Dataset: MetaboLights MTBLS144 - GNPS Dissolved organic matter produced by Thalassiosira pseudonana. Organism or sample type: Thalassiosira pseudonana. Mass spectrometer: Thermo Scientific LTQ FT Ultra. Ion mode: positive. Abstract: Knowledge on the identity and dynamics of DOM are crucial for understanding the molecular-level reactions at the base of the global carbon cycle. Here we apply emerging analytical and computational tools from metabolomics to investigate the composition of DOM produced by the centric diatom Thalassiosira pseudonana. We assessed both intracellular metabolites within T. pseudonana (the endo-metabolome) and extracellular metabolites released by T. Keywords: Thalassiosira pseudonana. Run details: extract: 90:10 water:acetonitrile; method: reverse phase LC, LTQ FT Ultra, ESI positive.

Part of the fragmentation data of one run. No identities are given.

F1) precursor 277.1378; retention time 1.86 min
127.0584: 30%, 139.0387: 100%, 140.0070: 5%, 151.0146: 31%

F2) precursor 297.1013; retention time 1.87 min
122.1010: 100%, 123.0224: 7%, 163.0290: 5%, 167.0157: 11%, 187.0738: 5%, 188.0911: 14%, 204.0694: 6%, 205.1073: 8%,
233.0582: 22%, 251.0054: 12%, 252.0420: 10%, 254.9428: 5%, 269.0872: 73%, 270.1034: 9%

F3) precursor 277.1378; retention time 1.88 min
127.0862: 34%, 138.9966: 100%, 140.0130: 5%, 151.0595: 31%, 234.9988: 3%

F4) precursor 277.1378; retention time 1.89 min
127.0383: 28%, 139.0532: 100%, 140.0296: 4%, 151.0699: 25%, 234.9538: 3%

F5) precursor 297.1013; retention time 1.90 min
122.0748: 100%, 123.0253: 8%, 167.0652: 10%, 187.1593: 8%, 188.1226: 15%, 205.1393: 9%, 233.0866: 23%, 250.9866: 15%,
252.0586: 13%, 254.9116: 12%, 255.7442: 18%, 269.0884: 71%, 270.0222: 8%, 297.1018: 6%

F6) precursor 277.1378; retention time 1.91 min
127.0757: 32%, 139.0362: 100%, 140.0527: 5%, 151.0305: 28%, 235.0079: 4%

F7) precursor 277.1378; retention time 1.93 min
127.0396: 32%, 139.0640: 100%, 140.0170: 6%, 151.0650: 32%

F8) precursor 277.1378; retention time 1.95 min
127.0752: 33%, 139.0715: 100%, 140.0356: 5%, 150.9945: 28%, 234.9658: 4%

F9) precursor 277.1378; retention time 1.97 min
127.0002: 30%, 139.0599: 100%, 140.0025: 4%, 151.0560: 28%

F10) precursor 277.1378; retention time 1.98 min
127.0807: 32%, 139.0551: 100%, 140.0449: 6%, 150.9885: 31%, 234.9623: 4%

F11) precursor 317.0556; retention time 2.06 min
169.0055: 8%, 213.0095: 3%, 227.0334: 4%, 242.9164: 7%, 254.9502: 7%, 271.0004: 100%, 271.9378: 10%, 288.8656: 14%

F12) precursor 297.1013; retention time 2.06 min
122.0715: 100%, 123.0245: 7%, 163.0844: 8%, 167.0612: 11%, 187.0648: 6%, 188.1018: 17%, 204.1050: 6%, 205.1071: 7%,
221.0336: 5%, 233.0552: 22%, 251.0812: 11%, 252.0352: 12%, 269.0501: 73%, 270.0482: 9%

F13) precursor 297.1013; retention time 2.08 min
122.0692: 100%, 123.0201: 7%, 163.0329: 8%, 167.0464: 10%, 187.0444: 6%, 188.1416: 15%, 204.1042: 5%, 205.1421: 7%,
233.0403: 20%, 234.0361: 5%, 251.0756: 12%, 251.9610: 11%, 269.0363: 72%, 270.0546: 9%

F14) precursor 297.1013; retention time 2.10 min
122.0963: 100%, 123.0479: 9%, 163.0691: 8%, 167.0287: 11%, 186.0414: 5%, 187.0254: 6%, 188.1020: 17%, 205.1259: 9%,
233.0486: 22%, 234.0787: 6%, 251.0347: 13%, 252.0191: 14%, 269.0494: 85%, 270.0268: 10%

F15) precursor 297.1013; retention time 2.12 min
122.0819: 100%, 123.0428: 7%, 163.1172: 9%, 167.0588: 11%, 187.0387: 5%, 188.0870: 16%, 204.0957: 7%, 205.1053: 7%,
221.0603: 6%, 233.1064: 23%, 251.0148: 12%, 252.0721: 15%, 269.0619: 82%, 270.0350: 9%

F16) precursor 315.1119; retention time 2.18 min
122.0633: 6%, 139.0336: 21%, 167.0710: 23%, 251.0446: 100%, 252.0890: 4%, 269.0777: 94%, 270.0187: 3%

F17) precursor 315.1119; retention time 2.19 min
122.0839: 5%, 139.1161: 23%, 167.0481: 28%, 249.0469: 3%, 251.0415: 100%, 252.0657: 3%, 269.0718: 99%

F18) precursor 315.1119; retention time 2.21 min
122.0066: 6%, 139.0732: 20%, 167.0936: 28%, 221.1049: 3%, 251.0583: 100%, 269.0328: 100%

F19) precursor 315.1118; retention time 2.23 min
122.0568: 5%, 139.0743: 21%, 167.0496: 27%, 221.0945: 3%, 251.0379: 100%, 252.0270: 4%, 269.0768: 98%, 270.0113: 4%

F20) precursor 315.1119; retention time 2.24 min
122.0622: 6%, 139.0768: 21%, 167.0764: 28%, 221.1392: 4%, 250.9797: 100%, 252.0690: 6%, 269.0928: 98%, 270.0128: 6%

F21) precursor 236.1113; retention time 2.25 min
152.0759: 100%, 153.0123: 6%, 177.1446: 5%, 194.0486: 53%, 195.0462: 6%

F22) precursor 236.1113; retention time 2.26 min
151.9834: 100%, 153.0271: 6%, 177.0532: 7%, 194.1030: 40%, 194.9792: 13%

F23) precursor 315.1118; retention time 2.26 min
122.0186: 5%, 139.0360: 21%, 167.1083: 26%, 251.0226: 100%, 252.0416: 3%, 269.0466: 95%

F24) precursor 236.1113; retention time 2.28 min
152.0045: 100%, 153.0679: 6%, 194.0334: 60%, 195.0061: 7%

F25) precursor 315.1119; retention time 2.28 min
122.0311: 4%, 139.0791: 22%, 167.0303: 26%, 221.1217: 3%, 251.0246: 100%, 252.0689: 4%, 269.0535: 96%, 269.9610: 3%

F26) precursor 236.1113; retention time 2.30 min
152.0484: 98%, 153.0402: 5%, 177.1157: 4%, 178.9109: 3%, 194.0464: 42%, 194.8265: 9%, 209.0301: 3%, 236.1148: 100%

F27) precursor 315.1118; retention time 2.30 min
122.0698: 5%, 139.0615: 20%, 167.0437: 28%, 251.0705: 100%, 269.0450: 100%

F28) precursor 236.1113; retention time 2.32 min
152.0139: 100%, 153.1518: 7%, 177.0556: 5%, 179.1970: 4%, 194.0824: 50%, 194.9781: 14%, 202.1543: 3%, 209.1097: 4%

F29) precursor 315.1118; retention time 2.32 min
122.0649: 5%, 139.0532: 21%, 167.0333: 31%, 221.1108: 3%, 251.0379: 100%, 269.0622: 95%

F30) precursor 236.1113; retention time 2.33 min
152.0818: 100%, 153.0791: 9%, 177.0173: 6%, 179.0879: 5%, 194.0252: 46%, 194.9292: 13%, 195.9667: 4%

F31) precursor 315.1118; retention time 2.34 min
122.0792: 6%, 139.0907: 22%, 167.0711: 35%, 221.0795: 3%, 251.0188: 100%, 252.0705: 5%, 269.0342: 97%, 270.0300: 4%

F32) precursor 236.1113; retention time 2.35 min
152.0621: 82%, 153.1102: 6%, 177.0598: 6%, 179.0783: 7%, 194.0743: 46%, 194.8508: 15%, 236.1096: 100%

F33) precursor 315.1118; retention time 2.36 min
122.0631: 5%, 139.0790: 24%, 167.0087: 42%, 221.0429: 4%, 249.0800: 4%, 251.0214: 98%, 252.0814: 5%, 269.0992: 100%,
270.0260: 6%, 273.8000: 5%

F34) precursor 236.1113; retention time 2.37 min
152.0384: 100%, 153.0031: 5%, 177.0900: 5%, 179.0357: 10%, 194.0173: 52%, 195.0247: 19%, 209.2468: 5%

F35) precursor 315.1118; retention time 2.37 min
122.0525: 5%, 139.0763: 22%, 167.0824: 43%, 221.0537: 4%, 249.0777: 3%, 251.0479: 100%, 252.0887: 5%, 269.0807: 93%,
270.0475: 6%, 272.7759: 6%, 273.8353: 6%

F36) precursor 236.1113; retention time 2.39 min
152.0368: 100%, 153.0870: 6%, 177.0952: 7%, 179.0592: 9%, 189.0386: 6%, 192.9132: 5%, 194.0219: 64%, 194.9592: 24%,
195.8736: 6%, 200.0311: 4%, 206.0305: 5%, 209.1781: 5%

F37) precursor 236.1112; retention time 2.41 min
152.0071: 100%, 153.0231: 6%, 177.0258: 10%, 179.0308: 22%, 180.0892: 4%, 188.9987: 8%, 190.9645: 9%, 193.0135: 7%,
193.9725: 76%, 194.9307: 31%, 195.8373: 12%, 199.9329: 3%, 207.1744: 4%, 209.1732: 7%

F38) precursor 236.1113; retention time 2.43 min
152.0050: 100%, 153.0485: 6%, 176.9903: 6%, 179.0167: 22%, 189.0170: 11%, 190.1710: 4%, 190.9963: 5%, 192.9960: 7%,
193.9457: 82%, 194.8701: 44%, 195.8801: 11%, 205.9288: 4%, 207.0598: 5%, 209.0875: 12%

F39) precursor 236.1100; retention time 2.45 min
152.0421: 73%, 153.0223: 10%, 154.9165: 6%, 177.1094: 7%, 179.0947: 21%, 189.0209: 8%, 190.9340: 5%, 192.8355: 5%,
193.8843: 100%, 194.8932: 57%, 195.8216: 13%, 206.0827: 4%, 206.9718: 10%, 209.0354: 13%

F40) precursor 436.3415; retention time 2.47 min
148.9583: 11%, 279.1125: 4%, 390.9090: 100%, 395.9959: 14%

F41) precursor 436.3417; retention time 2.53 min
148.9468: 8%, 278.9165: 4%, 390.0271: 5%, 390.9666: 100%, 391.8739: 4%, 394.8213: 18%, 395.8667: 27%

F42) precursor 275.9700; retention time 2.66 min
139.0457: 24%, 151.0789: 5%, 192.9373: 4%, 215.0391: 5%, 215.9631: 5%, 216.9766: 5%, 228.9686: 5%, 231.0450: 10%,
231.9102: 4%, 233.8824: 30%, 234.8463: 100%, 235.8397: 4%, 245.7352: 5%, 252.8138: 3%

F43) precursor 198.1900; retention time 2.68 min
81.0867: 8%, 83.0742: 16%, 93.0427: 7%, 97.0844: 17%, 135.1605: 8%, 138.0183: 17%, 139.1312: 14%, 141.1259: 15%,
152.1220: 11%, 155.0277: 14%, 155.9297: 51%, 157.0100: 100%, 157.8586: 11%, 167.8206: 9%

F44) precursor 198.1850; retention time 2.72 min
83.1058: 21%, 95.1030: 22%, 97.0968: 25%, 109.1164: 12%, 114.1262: 15%, 121.1237: 13%, 138.0419: 25%, 140.9875: 23%,
151.1727: 13%, 152.1620: 13%, 155.0241: 19%, 155.9538: 68%, 156.9828: 100%, 161.0258: 25%

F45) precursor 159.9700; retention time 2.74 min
96.9754: 64%, 97.9528: 100%, 100.0489: 3%, 114.0976: 9%, 114.9991: 30%, 115.9839: 15%, 117.0755: 7%, 118.0409: 47%,
118.9552: 10%, 119.9425: 4%, 122.9848: 3%, 132.0899: 3%, 141.9751: 8%

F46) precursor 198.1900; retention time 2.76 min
95.1296: 11%, 97.1216: 18%, 100.1256: 8%, 111.1257: 7%, 137.1556: 9%, 138.0640: 19%, 139.1485: 8%, 141.0926: 15%,
152.1018: 12%, 154.0909: 11%, 155.1357: 14%, 156.0308: 66%, 156.9675: 100%, 161.0781: 11%

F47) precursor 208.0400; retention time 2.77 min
133.0722: 5%, 139.0814: 5%, 146.0220: 4%, 147.0971: 6%, 148.0211: 4%, 151.1297: 8%, 160.9487: 100%, 161.9640: 13%,
163.0485: 14%, 165.1012: 4%, 166.9332: 42%, 168.0377: 5%, 179.1541: 12%, 181.1218: 5%

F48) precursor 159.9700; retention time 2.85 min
91.1024: 4%, 96.9563: 77%, 98.0021: 100%, 114.0250: 16%, 115.0890: 15%, 115.9998: 16%, 116.9991: 11%, 117.9258: 58%,
118.9048: 13%, 123.1216: 5%, 132.0555: 4%, 134.1047: 3%, 140.0014: 4%, 142.0100: 8%

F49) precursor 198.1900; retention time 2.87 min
97.0716: 16%, 114.1187: 7%, 120.9733: 10%, 135.0347: 7%, 139.0482: 9%, 141.1069: 14%, 151.9704: 12%, 154.0992: 13%,
154.9791: 11%, 155.9621: 55%, 156.8938: 100%, 157.9311: 15%, 160.9821: 17%, 170.2097: 9%

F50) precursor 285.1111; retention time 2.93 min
122.0360: 10%, 123.0494: 8%, 124.0490: 11%, 221.1651: 4%, 238.9708: 3%, 240.0752: 11%, 243.7845: 3%, 249.0499: 7%,
257.1111: 100%, 258.0817: 15%

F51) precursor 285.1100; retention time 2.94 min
122.0575: 10%, 123.0321: 8%, 124.0792: 10%, 240.0634: 11%, 249.0606: 5%, 257.0700: 100%, 258.0739: 14%

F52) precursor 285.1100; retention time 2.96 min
122.0874: 10%, 123.0744: 7%, 124.0185: 10%, 240.0800: 12%, 249.0815: 5%, 257.0509: 100%, 258.0904: 12%

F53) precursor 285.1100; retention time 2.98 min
122.0994: 11%, 123.0379: 8%, 124.0639: 10%, 221.0949: 3%, 240.0392: 11%, 249.1419: 5%, 257.0749: 100%, 258.0757: 14%

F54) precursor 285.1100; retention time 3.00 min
122.0448: 11%, 123.0914: 8%, 124.0675: 9%, 239.9936: 10%, 249.1092: 5%, 257.0302: 100%, 258.1158: 11%

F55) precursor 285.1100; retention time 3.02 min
122.0567: 11%, 123.0783: 8%, 124.0769: 11%, 221.0987: 3%, 240.0374: 10%, 249.0825: 6%, 257.0719: 100%, 258.0445: 13%

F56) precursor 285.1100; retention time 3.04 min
122.0860: 11%, 123.0564: 8%, 124.0811: 10%, 240.0373: 12%, 249.0681: 4%, 257.0692: 100%, 258.0723: 11%

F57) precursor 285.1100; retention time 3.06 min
122.0581: 11%, 123.0029: 7%, 124.0649: 10%, 221.1744: 3%, 240.0660: 10%, 249.1453: 5%, 257.0899: 100%, 258.0824: 11%

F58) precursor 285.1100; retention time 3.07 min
122.0802: 11%, 123.0466: 8%, 124.0753: 10%, 221.1085: 3%, 240.0547: 11%, 249.1380: 5%, 257.1011: 100%, 258.1051: 12%

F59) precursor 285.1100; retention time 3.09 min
122.0755: 11%, 123.0772: 7%, 124.0950: 9%, 240.0594: 10%, 249.1309: 6%, 257.0913: 100%, 258.0595: 12%, 285.1102: 4%

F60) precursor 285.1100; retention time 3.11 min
122.0489: 12%, 123.0462: 8%, 124.0821: 11%, 212.0090: 3%, 240.0723: 10%, 243.8339: 3%, 249.0500: 6%, 257.1049: 100%,
258.0727: 13%

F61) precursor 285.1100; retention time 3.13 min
122.0742: 11%, 123.1022: 8%, 124.0726: 10%, 239.0512: 3%, 240.0501: 10%, 242.7929: 3%, 243.8330: 5%, 244.7269: 4%,
249.1041: 7%, 257.0218: 100%, 258.0839: 13%

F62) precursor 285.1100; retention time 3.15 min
122.0466: 13%, 123.0630: 10%, 124.0451: 11%, 212.0114: 3%, 221.0911: 4%, 222.0555: 3%, 238.9558: 3%, 240.0481: 12%,
242.9559: 5%, 243.8745: 5%, 244.8330: 9%, 249.0515: 7%, 257.0830: 100%, 258.0482: 15%

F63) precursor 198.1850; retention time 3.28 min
83.0163: 4%, 111.0589: 3%, 137.1088: 4%, 138.0123: 6%, 139.1295: 6%, 141.1130: 7%, 151.1287: 4%, 154.9905: 7%,
155.9151: 19%, 156.9139: 34%, 161.0548: 6%, 167.9958: 4%, 170.0340: 3%, 198.1840: 100%

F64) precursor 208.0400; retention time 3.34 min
131.1117: 5%, 151.0745: 8%, 160.9589: 100%, 161.9874: 9%, 163.0741: 13%, 164.0518: 4%, 165.0857: 3%, 165.9568: 16%,
166.8348: 52%, 167.8790: 8%, 178.9071: 10%, 181.0506: 6%

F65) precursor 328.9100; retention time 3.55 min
284.0543: 3%, 286.8010: 16%, 287.7717: 100%, 301.0390: 24%

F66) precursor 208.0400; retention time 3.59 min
147.0063: 5%, 149.1835: 6%, 150.0168: 7%, 161.0174: 100%, 162.0436: 5%, 162.8813: 11%, 165.0905: 6%, 166.9423: 26%,
167.9281: 4%, 170.9063: 6%, 178.9486: 11%, 180.1228: 3%, 185.0773: 4%

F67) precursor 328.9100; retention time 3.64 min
122.1056: 3%, 124.0786: 3%, 284.0194: 5%, 286.9033: 18%, 287.7962: 100%, 301.0536: 40%, 302.0138: 5%

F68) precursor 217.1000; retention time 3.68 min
143.1752: 7%, 155.0264: 10%, 170.1759: 12%, 170.9320: 21%, 172.0916: 16%, 173.0084: 18%, 173.9464: 25%, 174.9338: 100%,
175.8823: 86%, 176.9925: 44%, 181.1857: 14%, 186.8932: 9%, 188.0386: 8%, 189.0273: 9%

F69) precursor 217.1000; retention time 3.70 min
145.0374: 6%, 162.9925: 8%, 169.0739: 5%, 169.8492: 9%, 170.9809: 17%, 172.0497: 10%, 173.0861: 11%, 174.0031: 22%,
174.9284: 100%, 175.9688: 57%, 177.0231: 34%, 180.0536: 7%, 181.0019: 15%, 189.0611: 15%

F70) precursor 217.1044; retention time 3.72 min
86.0707: 6%, 127.0334: 6%, 158.0321: 5%, 169.9340: 8%, 170.9911: 30%, 172.0340: 19%, 172.9669: 28%, 174.2200: 7%,
174.9403: 87%, 175.9271: 100%, 176.8941: 33%, 181.0074: 6%, 187.9267: 5%, 190.1490: 8%

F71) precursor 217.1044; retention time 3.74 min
155.1442: 14%, 170.1094: 13%, 170.8956: 16%, 172.0666: 10%, 172.9855: 27%, 173.9923: 17%, 174.8217: 100%, 175.9190: 46%,
176.9352: 29%, 181.1902: 8%, 183.0697: 15%, 185.1179: 6%, 189.0204: 14%, 190.0512: 7%

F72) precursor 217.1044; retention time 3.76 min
111.0971: 8%, 153.0925: 6%, 155.1549: 4%, 160.9901: 5%, 171.0332: 25%, 172.1070: 16%, 173.0241: 11%, 173.8885: 7%,
174.9241: 100%, 175.9854: 54%, 177.0942: 20%, 181.0884: 6%, 187.0065: 7%, 189.1482: 4%

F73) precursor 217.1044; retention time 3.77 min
129.0916: 8%, 130.0792: 5%, 155.1037: 23%, 157.1169: 7%, 171.0089: 24%, 172.1519: 12%, 172.9222: 20%, 173.9282: 16%,
174.9009: 100%, 175.9184: 57%, 177.0547: 15%, 180.9553: 8%, 186.8381: 11%, 189.1756: 5%

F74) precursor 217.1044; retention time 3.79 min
99.0676: 10%, 111.0942: 9%, 153.0001: 11%, 155.1043: 7%, 169.1758: 7%, 170.0277: 11%, 170.9377: 30%, 172.0894: 17%,
172.9708: 28%, 173.9388: 29%, 174.8984: 100%, 175.9457: 86%, 176.9494: 25%, 190.0515: 7%

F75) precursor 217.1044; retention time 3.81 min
111.0818: 1%, 155.0569: 1%, 163.0948: 1%, 170.9674: 3%, 172.1479: 3%, 173.0640: 3%, 173.8589: 4%, 174.9049: 14%,
175.9173: 12%, 176.8679: 6%, 181.0100: 2%, 184.9534: 1%, 186.9019: 2%, 217.1040: 100%

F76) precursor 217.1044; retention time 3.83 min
111.1415: 12%, 155.0678: 16%, 156.9657: 11%, 159.2019: 9%, 169.9832: 10%, 170.9351: 19%, 171.9969: 5%, 173.1743: 12%,
173.9945: 19%, 174.9016: 100%, 175.9973: 30%, 176.8956: 43%, 180.9026: 8%, 186.9724: 8%

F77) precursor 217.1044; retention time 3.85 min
111.1418: 6%, 155.1648: 11%, 169.8125: 8%, 170.9478: 21%, 172.0002: 15%, 173.0426: 10%, 174.0471: 27%, 174.9136: 100%,
175.9214: 74%, 176.9247: 29%, 181.1616: 10%, 185.0694: 7%, 189.1955: 8%, 193.8958: 7%

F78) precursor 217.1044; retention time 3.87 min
155.1705: 8%, 157.0799: 8%, 169.9186: 12%, 170.9602: 31%, 171.9828: 22%, 173.2215: 24%, 173.8906: 16%, 175.0097: 100%,
175.9581: 66%, 177.0136: 34%, 179.9885: 10%, 181.1088: 20%, 187.9934: 10%, 188.9932: 7%

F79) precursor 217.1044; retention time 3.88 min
111.0500: 5%, 127.0733: 4%, 129.8906: 7%, 155.0983: 15%, 156.1943: 6%, 170.0402: 5%, 171.1094: 20%, 172.0000: 11%,
173.0053: 6%, 173.8454: 18%, 174.9226: 100%, 175.9824: 53%, 177.0242: 30%, 182.0327: 4%

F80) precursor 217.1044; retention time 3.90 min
155.1652: 20%, 159.9601: 13%, 169.9501: 16%, 170.9910: 34%, 171.9486: 31%, 173.1264: 21%, 173.9360: 24%, 174.8521: 100%,
176.0389: 100%, 177.0015: 25%, 181.1021: 21%, 186.9418: 11%, 187.9123: 10%, 195.0161: 8%

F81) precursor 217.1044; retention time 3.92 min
155.1595: 15%, 157.1641: 9%, 170.0343: 11%, 170.8943: 29%, 172.0558: 18%, 172.9833: 17%, 174.0004: 17%, 174.9285: 100%,
175.9440: 91%, 176.9885: 61%, 181.0699: 27%, 182.1949: 8%, 186.9142: 14%, 189.0854: 10%

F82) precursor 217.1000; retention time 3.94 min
110.9580: 10%, 155.1199: 9%, 170.1227: 10%, 171.0285: 20%, 172.1923: 13%, 173.1490: 10%, 173.9870: 22%, 174.8764: 100%,
176.0172: 65%, 176.8717: 32%, 179.8890: 7%, 180.9357: 17%, 187.8317: 11%, 189.0652: 13%

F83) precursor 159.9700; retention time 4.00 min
96.9786: 74%, 97.9477: 100%, 114.0759: 8%, 115.0724: 11%, 116.0259: 16%, 117.0466: 7%, 118.0001: 40%, 132.0726: 4%,
141.9879: 5%

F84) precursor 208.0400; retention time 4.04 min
133.1152: 4%, 139.0306: 4%, 146.9862: 7%, 151.0219: 8%, 161.0010: 100%, 161.9788: 14%, 164.1031: 5%, 165.9271: 14%,
166.8668: 42%, 167.9964: 10%, 178.9824: 4%

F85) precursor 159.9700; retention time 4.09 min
96.9095: 67%, 98.0595: 100%, 114.0703: 11%, 115.0570: 9%, 116.0487: 9%, 116.9869: 5%, 117.8973: 40%, 119.0682: 10%,
141.9373: 4%

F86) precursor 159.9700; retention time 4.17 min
96.9548: 56%, 97.9849: 100%, 114.1292: 11%, 115.0608: 8%, 115.9341: 10%, 116.9890: 6%, 118.0643: 50%, 118.9953: 15%,
132.0013: 4%

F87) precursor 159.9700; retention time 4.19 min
96.9718: 53%, 98.0012: 100%, 113.8710: 10%, 115.0009: 8%, 115.9772: 10%, 117.0422: 7%, 117.9168: 52%, 119.1334: 4%,
132.1033: 8%, 141.9012: 3%

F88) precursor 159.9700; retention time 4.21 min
96.9397: 67%, 98.0130: 100%, 114.1321: 6%, 115.0623: 13%, 116.0345: 11%, 117.1176: 6%, 117.9595: 52%, 119.0016: 12%,
130.9364: 4%, 141.9342: 4%

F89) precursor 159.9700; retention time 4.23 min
96.9517: 70%, 98.0103: 100%, 114.0058: 6%, 114.9916: 10%, 116.0619: 14%, 116.9318: 10%, 118.0047: 44%, 119.1487: 7%,
132.0747: 6%

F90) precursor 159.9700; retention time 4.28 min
96.9212: 53%, 98.0146: 100%, 115.0912: 6%, 116.0350: 9%, 117.0605: 5%, 117.9259: 31%, 119.1407: 6%

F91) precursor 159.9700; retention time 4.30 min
96.9299: 63%, 97.9598: 100%, 114.0543: 8%, 114.9761: 8%, 116.0286: 14%, 117.1116: 5%, 117.9599: 60%, 119.1305: 10%,
132.1396: 4%, 141.9971: 5%
